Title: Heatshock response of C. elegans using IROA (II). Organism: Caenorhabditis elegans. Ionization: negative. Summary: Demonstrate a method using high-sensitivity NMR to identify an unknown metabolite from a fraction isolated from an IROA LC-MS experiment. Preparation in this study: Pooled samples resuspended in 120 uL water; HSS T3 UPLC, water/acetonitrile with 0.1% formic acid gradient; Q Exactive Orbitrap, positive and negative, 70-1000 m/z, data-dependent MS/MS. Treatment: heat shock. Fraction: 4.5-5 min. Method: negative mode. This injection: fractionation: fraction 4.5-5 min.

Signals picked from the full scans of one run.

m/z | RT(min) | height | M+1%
180.899 | 4.96 | 1.7e5 | -
179.074 | 4.96 | 1.2e5 | -
166.924 | 4.96 | 9.7e4 | -
141.057 | 4.96 | 8.2e4 | -
206.972 | 4.96 | 7.1e4 | -
232.914 | 4.96 | 6.8e4 | -
172.937 | 4.96 | 6.4e4 | -
275.149 | 4.96 | 5.4e4 | -
78.959 | 4.96 | 3.1e4 | -
112.991 | 4.97 | 6.0e4 | -
309.111 | 4.99 | 2.4e5 | -
110.025 | 4.99 | 2.0e5 | -
310.115 | 4.99 | 1.5e5 | -
230.955 | 4.99 | 9.4e4 | -
91.012 | 4.99 | 6.2e4 | -
263.113 | 4.99 | 5.1e4 | -
102.020 | 4.99 | 3.3e4 | -
128.878 | 4.99 | 3.2e4 | -
139.003 | 4.99 | 3.1e4 | -
447.119 | 5.01 | 4.8e5 | -
446.116 | 5.01 | 4.6e5 | -
436.082 | 5.01 | 4.5e5 | 33
434.075 | 5.01 | 3.9e5 | -
443.105 | 5.01 | 3.8e5 | -
448.122 | 5.01 | 3.7e5 | -
442.102 | 5.01 | 2.1e5 | -
200.084 | 5.01 | 1.5e5 | -
457.061 | 5.01 | 1.3e5 | -
467.094 | 5.01 | 1.3e5 | 50
199.061 | 5.01 | 1.1e5 | -
455.054 | 5.01 | 9.8e4 | -
204.956 | 5.01 | 9.3e4 | -
454.051 | 5.01 | 8.9e4 | -
466.091 | 5.01 | 8.8e4 | -
465.087 | 5.01 | 6.6e4 | -
456.057 | 5.01 | 6.3e4 | -
470.104 | 5.01 | 5.1e4 | -
100.905 | 5.01 | 3.6e4 | -
138.030 | 5.01 | 3.5e4 | -
87.926 | 5.01 | 3.4e4 | -
145.941 | 5.01 | 2.7e4 | -
90.995 | 5.03 | 6.2e4 | -
189.931 | 5.03 | 4.6e4 | -
105.936 | 5.03 | 3.7e4 | -
108.989 | 5.03 | 2.9e4 | -
135.076 | 5.05 | 5.9e5 | -
134.072 | 5.05 | 2.4e5 | -
112.999 | 5.05 | 2.1e5 | -
197.042 | 5.05 | 1.2e5 | -
353.112 | 5.05 | 8.7e4 | -
113.002 | 5.05 | 7.6e4 | -
111.008 | 5.05 | 4.4e4 | -
201.932 | 5.05 | 4.4e4 | -
213.037 | 5.07 | 4.3e5 | -
130.059 | 5.07 | 2.6e5 | -
136.082 | 5.07 | 2.4e5 | -
204.095 | 5.07 | 1.6e5 | -
235.019 | 5.07 | 1.5e5 | -
101.061 | 5.07 | 1.5e5 | -
229.002 | 5.07 | 1.4e5 | -
174.948 | 5.07 | 1.2e5 | -
296.989 | 5.07 | 1.0e5 | -
354.116 | 5.07 | 9.9e4 | -
112.970 | 5.07 | 6.8e4 | -
164.947 | 5.07 | 3.2e4 | -
254.941 | 5.07 | 2.4e4 | -
203.056 | 5.09 | 2.0e5 | -
223.058 | 5.09 | 1.4e5 | -
202.083 | 5.09 | 1.2e5 | -
239.054 | 5.09 | 1.1e5 | -
456.860 | 5.09 | 5.2e4 | -
192.932 | 5.09 | 4.7e4 | -
138.060 | 5.09 | 4.6e4 | -
220.965 | 5.09 | 3.8e4 | -
179.936 | 5.09 | 3.7e4 | -
430.860 | 5.09 | 3.4e4 | -
100.905 | 5.09 | 3.2e4 | -
183.927 | 5.09 | 3.2e4 | -
98.972 | 5.09 | 3.1e4 | -
318.890 | 5.09 | 2.7e4 | -
120.056 | 5.09 | 2.3e4 | -
314.923 | 5.09 | 2.3e4 | -
143.044 | 5.11 | 6.8e5 | -
129.975 | 5.11 | 3.6e5 | -
235.925 | 5.11 | 3.1e5 | -
298.092 | 5.11 | 2.8e5 | -
299.095 | 5.11 | 1.8e5 | 34
178.050 | 5.11 | 1.8e5 | -
311.136 | 5.11 | 1.3e5 | -
146.965 | 5.11 | 1.3e5 | -
187.080 | 5.11 | 1.1e5 | -
304.112 | 5.11 | 9.1e4 | -
309.129 | 5.11 | 9.1e4 | -
305.116 | 5.11 | 8.6e4 | -
140.034 | 5.11 | 7.3e4 | -
185.074 | 5.11 | 7.2e4 | -
446.904 | 5.11 | 7.0e4 | -
124.983 | 5.11 | 6.1e4 | -
180.057 | 5.11 | 5.9e4 | -
282.935 | 5.11 | 4.7e4 | -
287.044 | 5.11 | 4.6e4 | -
293.061 | 5.11 | 4.5e4 | -
248.909 | 5.11 | 4.1e4 | -
238.931 | 5.11 | 3.5e4 | -
112.004 | 5.11 | 3.4e4 | -
488.893 | 5.11 | 2.6e4 | -
189.076 | 5.13 | 5.5e5 | -
225.074 | 5.13 | 2.2e5 | -
310.132 | 5.13 | 1.3e5 | -
112.982 | 5.13 | 1.3e5 | -
209.926 | 5.13 | 1.2e5 | -
174.948 | 5.13 | 1.1e5 | -
113.000 | 5.13 | 1.1e5 | -
179.054 | 5.13 | 7.9e4 | -
141.057 | 5.13 | 7.6e4 | -
347.170 | 5.13 | 6.3e4 | -
366.079 | 5.13 | 5.9e4 | -
367.082 | 5.13 | 4.6e4 | -
177.107 | 5.13 | 4.3e4 | -
130.992 | 5.13 | 3.8e4 | -
306.119 | 5.13 | 3.5e4 | -
306.918 | 5.13 | 3.3e4 | -
191.019 | 5.13 | 2.9e4 | -
146.923 | 5.15 | 3.6e4 | -
107.025 | 5.15 | 3.5e4 | -
254.926 | 5.15 | 2.5e4 | -
146.024 | 5.15 | 2.3e4 | -
162.019 | 5.17 | 1.8e5 | -
170.046 | 5.17 | 1.5e5 | -
199.061 | 5.17 | 7.1e4 | -
174.934 | 5.17 | 4.4e4 | -
190.050 | 5.19 | 5.7e5 | -
311.005 | 5.19 | 5.1e5 | -
197.074 | 5.19 | 5.1e5 | -
171.066 | 5.19 | 4.5e5 | -
193.060 | 5.19 | 4.1e5 | -
191.054 | 5.19 | 3.6e5 | -
352.102 | 5.19 | 3.5e5 | -
227.053 | 5.19 | 3.2e5 | -
258.990 | 5.19 | 3.2e5 | -
200.084 | 5.19 | 2.9e5 | -
355.113 | 5.19 | 2.9e5 | -
353.106 | 5.19 | 2.9e5 | -
365.146 | 5.19 | 2.8e5 | -
364.143 | 5.19 | 2.3e5 | -
269.063 | 5.19 | 2.1e5 | -
199.080 | 5.19 | 1.9e5 | -
192.057 | 5.19 | 1.8e5 | -
354.109 | 5.19 | 1.7e5 | -
198.077 | 5.19 | 1.7e5 | -
367.153 | 5.19 | 1.6e5 | -
196.070 | 5.19 | 1.5e5 | -
366.149 | 5.19 | 1.4e5 | -
356.116 | 5.19 | 1.4e5 | -
363.139 | 5.19 | 1.3e5 | -
172.040 | 5.19 | 1.1e5 | -
368.156 | 5.19 | 1.0e5 | -
291.045 | 5.19 | 7.6e4 | -
262.071 | 5.19 | 6.9e4 | -
182.073 | 5.19 | 5.8e4 | -
144.881 | 5.19 | 5.8e4 | -
151.069 | 5.19 | 5.1e4 | -
174.926 | 5.19 | 4.6e4 | -
126.019 | 5.19 | 3.4e4 | -
218.981 | 5.19 | 2.6e4 | -
97.066 | 5.21 | 1.8e5 | -
115.076 | 5.21 | 1.7e5 | -
207.029 | 5.21 | 1.5e5 | -
112.982 | 5.21 | 1.3e5 | -
331.139 | 5.21 | 2.2e4 | -
137.043 | 5.23 | 4.2e5 | -
148.942 | 5.23 | 2.7e4 | -
322.975 | 5.25 | 6.6e5 | -
294.976 | 5.25 | 5.1e5 | -
384.945 | 5.25 | 4.5e5 | -
332.930 | 5.25 | 3.7e5 | -
228.989 | 5.25 | 3.5e5 | -
202.083 | 5.25 | 2.6e5 | -
213.076 | 5.25 | 2.5e5 | -
222.977 | 5.25 | 2.2e5 | -
169.086 | 5.25 | 9.6e4 | -
174.979 | 5.25 | 7.0e4 | -
198.936 | 5.25 | 6.3e4 | -
217.107 | 5.27 | 1.5e5 | -
122.024 | 5.27 | 7.9e4 | -
126.881 | 5.27 | 7.6e4 | -
110.984 | 5.27 | 6.8e4 | -
172.867 | 5.27 | 6.7e4 | -
162.839 | 5.27 | 5.7e4 | -
138.906 | 5.27 | 5.1e4 | -
111.009 | 5.27 | 3.5e4 | -
159.982 | 5.27 | 3.5e4 | -
211.064 | 5.27 | 3.5e4 | -
141.030 | 5.27 | 3.3e4 | -
128.975 | 5.29 | 4.6e5 | -
220.056 | 5.29 | 4.2e5 | -
219.053 | 5.29 | 3.3e5 | -
181.007 | 5.29 | 2.6e5 | -
170.870 | 5.29 | 9.5e4 | -
136.872 | 5.29 | 6.3e4 | -
134.875 | 5.29 | 4.9e4 | -
102.020 | 5.29 | 4.0e4 | -
134.036 | 5.29 | 2.9e4 | -
194.988 | 5.29 | 2.2e4 | -
194.111 | 5.31 | 3.1e4 | -
162.893 | 5.31 | 2.4e4 | -
112.988 | 5.32 | 3.2e5 | -
112.991 | 5.32 | 1.4e5 | -
112.999 | 5.32 | 1.4e5 | -
136.909 | 5.32 | 1.4e5 | -
185.027 | 5.32 | 9.1e4 | -
128.878 | 5.32 | 3.6e4 | -
234.911 | 5.32 | 2.8e4 | -
190.937 | 5.32 | 2.7e4 | -
352.918 | 5.32 | 2.5e4 | -
258.915 | 5.34 | 5.0e5 | 4
388.872 | 5.34 | 1.2e5 | -
414.888 | 5.34 | 7.4e4 | -
181.931 | 5.34 | 3.7e4 | -
130.992 | 5.34 | 3.2e4 | -
254.941 | 5.34 | 3.1e4 | -
271.118 | 5.34 | 3.0e4 | -
309.170 | 5.34 | 2.8e4 | -
72.993 | 5.34 | 2.6e4 | -
100.904 | 5.34 | 2.1e4 | -
106.041 | 5.37 | 1.4e5 | -
135.075 | 5.37 | 1.1e5 | -
440.887 | 5.37 | 7.6e4 | -
300.901 | 5.37 | 4.7e4 | -
164.055 | 5.37 | 3.5e4 | -
148.051 | 5.37 | 3.1e4 | -
110.036 | 5.37 | 2.9e4 | -
289.092 | 5.37 | 2.6e4 | -
173.045 | 5.37 | 2.5e4 | -
162.982 | 5.37 | 2.4e4 | -
167.034 | 5.38 | 3.2e5 | -
213.963 | 5.38 | 1.4e5 | -
113.002 | 5.38 | 1.3e5 | -
174.932 | 5.38 | 6.6e4 | -
90.995 | 5.38 | 5.2e4 | -
248.909 | 5.38 | 3.9e4 | -
133.060 | 5.38 | 3.3e4 | -
136.983 | 5.38 | 2.6e4 | -
97.012 | 5.38 | 2.4e4 | -
352.120 | 5.38 | 2.4e4 | -
239.053 | 5.40 | 2.8e5 | -
227.053 | 5.40 | 2.7e5 | -
112.999 | 5.40 | 1.5e5 | -
249.035 | 5.40 | 1.2e5 | -
243.018 | 5.40 | 9.9e4 | -
191.928 | 5.40 | 6.3e4 | -
141.057 | 5.40 | 5.8e4 | -
219.087 | 5.40 | 2.5e4 | -
316.896 | 5.40 | 2.4e4 | -
171.066 | 5.42 | 6.1e5 | -
275.113 | 5.42 | 1.0e5 | -
115.076 | 5.42 | 7.8e4 | -
112.975 | 5.42 | 5.3e4 | -
195.064 | 5.42 | 5.2e4 | -
210.060 | 5.42 | 3.4e4 | -
430.860 | 5.42 | 3.3e4 | -
97.030 | 5.42 | 2.7e4 | -
174.935 | 5.42 | 2.5e4 | -
324.907 | 5.42 | 2.1e4 | -
118.041 | 5.44 | 2.8e5 | -
164.956 | 5.44 | 2.4e5 | -
215.939 | 5.44 | 1.5e5 | -
217.936 | 5.44 | 1.1e5 | -
112.973 | 5.44 | 1.1e5 | -
362.873 | 5.44 | 7.3e4 | -
261.913 | 5.44 | 3.2e4 | -
82.972 | 5.44 | 2.8e4 | -
152.035 | 5.44 | 2.4e4 | -
144.991 | 5.44 | 2.4e4 | -
189.113 | 5.44 | 2.3e4 | -
119.947 | 5.44 | 2.1e4 | -
157.050 | 5.46 | 6.6e5 | 12
209.048 | 5.46 | 6.9e4 | -
111.009 | 5.46 | 3.5e4 | -
102.020 | 5.46 | 3.4e4 | -
147.066 | 5.46 | 3.2e4 | -
172.061 | 5.46 | 2.5e4 | -
201.096 | 5.46 | 2.4e4 | -
243.123 | 5.48 | 3.2e4 | -
108.989 | 5.48 | 3.1e4 | -
149.055 | 5.48 | 2.4e4 | -
102.949 | 5.50 | 2.5e5 | -
188.933 | 5.50 | 2.3e5 | -
195.029 | 5.50 | 1.6e5 | -
112.982 | 5.50 | 1.5e5 | -
153.019 | 5.50 | 8.8e4 | -
194.966 | 5.50 | 4.6e4 | -
238.931 | 5.50 | 4.5e4 | -
194.924 | 5.50 | 3.5e4 | -
88.012 | 5.50 | 2.5e4 | -
190.919 | 5.50 | 2.4e4 | -
258.932 | 5.50 | 2.4e4 | -
95.025 | 5.50 | 2.3e4 | -
126.979 | 5.52 | 3.7e5 | -
164.927 | 5.52 | 3.0e5 | -
181.014 | 5.52 | 2.7e5 | -
176.960 | 5.52 | 2.4e5 | -
237.076 | 5.52 | 1.2e5 | -
191.946 | 5.52 | 8.0e4 | -
232.944 | 5.52 | 5.3e4 | -
147.964 | 5.52 | 3.1e4 | -
208.916 | 5.52 | 2.4e4 | -
321.888 | 5.52 | 2.3e4 | -
242.955 | 5.52 | 2.1e4 | -
77.015 | 5.52 | 2.1e4 | -
148.949 | 5.52 | 2.1e4 | -
336.858 | 5.54 | 3.5e4 | -
183.927 | 5.54 | 2.9e4 | -
86.987 | 5.54 | 2.6e4 | -
175.017 | 5.54 | 2.1e4 | -
326.902 | 5.56 | 2.4e5 | 9
113.003 | 5.56 | 1.6e5 | -
181.976 | 5.56 | 9.0e4 | -
130.965 | 5.56 | 8.5e4 | -
256.936 | 5.56 | 8.4e4 | -
123.946 | 5.56 | 7.6e4 | -
118.966 | 5.56 | 7.1e4 | -
91.007 | 5.56 | 6.7e4 | -
194.892 | 5.56 | 6.7e4 | -
147.942 | 5.56 | 6.3e4 | -
456.860 | 5.56 | 5.2e4 | -
256.920 | 5.56 | 4.2e4 | -
324.923 | 5.56 | 3.4e4 | -
318.890 | 5.56 | 2.7e4 | -
154.996 | 5.56 | 2.7e4 | -
123.020 | 5.56 | 2.6e4 | -
556.879 | 5.56 | 2.3e4 | -
304.913 | 5.58 | 6.0e5 | -
372.900 | 5.58 | 2.2e5 | -
145.050 | 5.58 | 1.2e5 | -
80.975 | 5.58 | 5.1e4 | -
119.036 | 5.58 | 4.9e4 | -
144.881 | 5.58 | 4.5e4 | -
177.952 | 5.58 | 3.6e4 | -
254.926 | 5.58 | 3.3e4 | -
164.947 | 5.58 | 2.7e4 | -
165.038 | 5.58 | 2.3e4 | -
185.081 | 5.60 | 3.4e5 | -
203.082 | 5.60 | 3.3e4 | -
139.003 | 5.60 | 3.0e4 | -
146.901 | 5.60 | 2.9e4 | -
207.918 | 5.60 | 2.9e4 | -
131.071 | 5.62 | 4.9e5 | -
186.113 | 5.62 | 3.1e5 | -
144.943 | 5.62 | 1.6e5 | -
141.057 | 5.62 | 4.9e4 | -
232.932 | 5.62 | 3.5e4 | -
150.954 | 5.62 | 2.6e4 | -
188.893 | 5.62 | 2.3e4 | -
308.863 | 5.62 | 2.1e4 | -
113.002 | 5.64 | 1.5e5 | -
179.034 | 5.64 | 7.7e4 | -
288.935 | 5.64 | 7.0e4 | -
202.918 | 5.64 | 4.5e4 | -
520.908 | 5.64 | 2.3e4 | -
320.885 | 5.66 | 3.1e5 | -
247.118 | 5.66 | 1.1e5 | -
174.934 | 5.66 | 4.3e4 | -
436.877 | 5.66 | 3.1e4 | -
174.941 | 5.66 | 2.8e4 | -
113.017 | 5.66 | 2.8e4 | -
145.050 | 5.68 | 1.2e5 | -
110.036 | 5.68 | 2.4e4 | -
139.076 | 5.68 | 2.4e4 | -
373.904 | 5.68 | 2.3e4 | -
242.930 | 5.68 | 2.3e4 | -
171.066 | 5.70 | 6.4e5 | 11
275.149 | 5.70 | 3.6e5 | -
199.061 | 5.70 | 1.9e5 | -
276.152 | 5.70 | 1.7e5 | -
286.186 | 5.70 | 1.6e5 | -
239.053 | 5.70 | 7.7e4 | -
141.057 | 5.70 | 5.0e4 | -
143.044 | 5.70 | 2.8e4 | -
114.938 | 5.70 | 2.2e4 | -
131.028 | 5.70 | 2.0e4 | -
174.925 | 5.72 | 4.9e4 | -
127.003 | 5.72 | 3.1e4 | -
233.930 | 5.72 | 2.8e4 | -
174.938 | 5.72 | 2.7e4 | -
152.035 | 5.72 | 2.6e4 | -
312.934 | 5.72 | 2.6e4 | -
138.030 | 5.72 | 2.3e4 | -
185.081 | 5.74 | 4.7e5 | 11
102.957 | 5.74 | 3.2e5 | -
226.965 | 5.74 | 1.9e5 | -
394.889 | 5.74 | 1.3e5 | -
191.932 | 5.74 | 1.0e5 | -
112.971 | 5.74 | 8.3e4 | -
141.092 | 5.74 | 7.2e4 | -
482.875 | 5.74 | 4.5e4 | -
170.944 | 5.74 | 3.6e4 | -
343.090 | 5.74 | 3.4e4 | -
218.981 | 5.74 | 3.1e4 | -
112.954 | 5.74 | 3.1e4 | -
